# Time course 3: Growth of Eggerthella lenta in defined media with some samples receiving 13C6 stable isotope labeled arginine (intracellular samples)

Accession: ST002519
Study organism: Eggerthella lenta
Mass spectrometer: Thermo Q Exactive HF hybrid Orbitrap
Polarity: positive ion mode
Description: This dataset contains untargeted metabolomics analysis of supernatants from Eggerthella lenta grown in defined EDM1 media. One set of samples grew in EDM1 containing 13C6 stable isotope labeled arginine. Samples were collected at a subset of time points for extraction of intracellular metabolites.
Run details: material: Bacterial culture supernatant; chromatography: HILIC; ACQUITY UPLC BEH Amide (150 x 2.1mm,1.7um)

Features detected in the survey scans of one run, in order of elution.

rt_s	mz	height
62	83.0604	6.5e5
63	341.3163	6.7e5
63	366.7987	6.5e5
63	112.9559	4.9e5
63	296.2584	4.2e5
63	88.9321	3.8e5
63	248.8623	3.8e5
63	100.9569	3.4e5
64	114.9563	6.6e5
64	142.9913	6.5e5
64	464.7227	6.1e5
64	473.2649	5.9e5
64	116.9720	5.4e5
64	244.8667	5.0e5
64	98.9721	4.5e5
64	98.9693	4.4e5
64	108.0578	3.5e5
64	115.9642	3.1e5
64	242.2118	2.9e5
64	214.1157	2.9e5
64	126.9676	2.7e5
64	394.7935	2.6e5
64	108.0601	2.3e5
64	117.9798	2.3e5
64	371.3355	2.1e5
64	89.9399	2.0e5
64	88.0216	1.4e5
64	309.8957	1.2e5
64	214.0670	4.9e5
64	240.1961	4.7e5
64	142.9556	3.6e5
64	285.2538	2.5e5
64	198.1766	2.2e5
64	290.8876	1.8e5
66	214.1802	6.0e5
66	144.9876	2.5e5
66	70.9419	1.1e5
66	377.9359	6.6e5
66	359.3272	6.5e5
66	200.1643	5.1e5
66	259.2384	4.6e5
66	137.0002	3.5e5
66	350.3054	3.5e5
66	368.3160	3.1e5
66	128.0707	2.3e5
66	137.9877	2.2e5
66	158.9724	2.0e5
66	128.1072	1.9e5
66	170.1175	1.5e5
66	99.0131	1.2e5
66	449.8143	1.1e5
66	197.1662	8.4e4
67	99.5124	6.2e5
67	128.9509	5.7e5
67	111.9684	5.6e5
67	87.0041	4.9e5
67	223.1655	4.9e5
67	97.5144	4.6e5
67	184.5400	4.4e5
67	163.9907	4.2e5
67	111.0203	3.9e5
67	96.9610	3.9e5
67	84.0808	3.8e5
67	286.2742	3.2e5
67	296.2587	3.2e5
67	172.1335	2.9e5
67	304.8919	2.7e5
67	453.3694	2.6e5
67	408.7877	2.0e5
67	131.9744	2.0e5
67	182.1905	1.9e5
67	339.1369	1.8e5
67	110.5218	1.6e5
67	141.9912	1.6e5
67	196.1882	1.0e5
67	99.9480	9.7e4
67	109.0762	9.6e4
68	141.9523	6.6e5
68	105.0448	5.1e5
68	90.0550	4.1e5
68	107.0703	3.3e5
68	316.3208	3.2e5
68	275.2331	3.1e5
68	120.0809	2.7e5
68	95.0492	2.6e5
68	170.0270	2.6e5
68	274.2742	2.2e5
68	210.1342	2.2e5
68	341.9240	2.1e5
68	187.1267	2.1e5
68	160.9695	1.8e5
68	318.9081	1.8e5
68	356.0441	1.7e5
68	197.0012	1.6e5
68	97.9650	1.6e5
68	89.0598	1.6e5
68	163.9650	1.4e5
68	184.1336	1.3e5
68	143.9810	1.2e5
68	214.9712	3.2e5
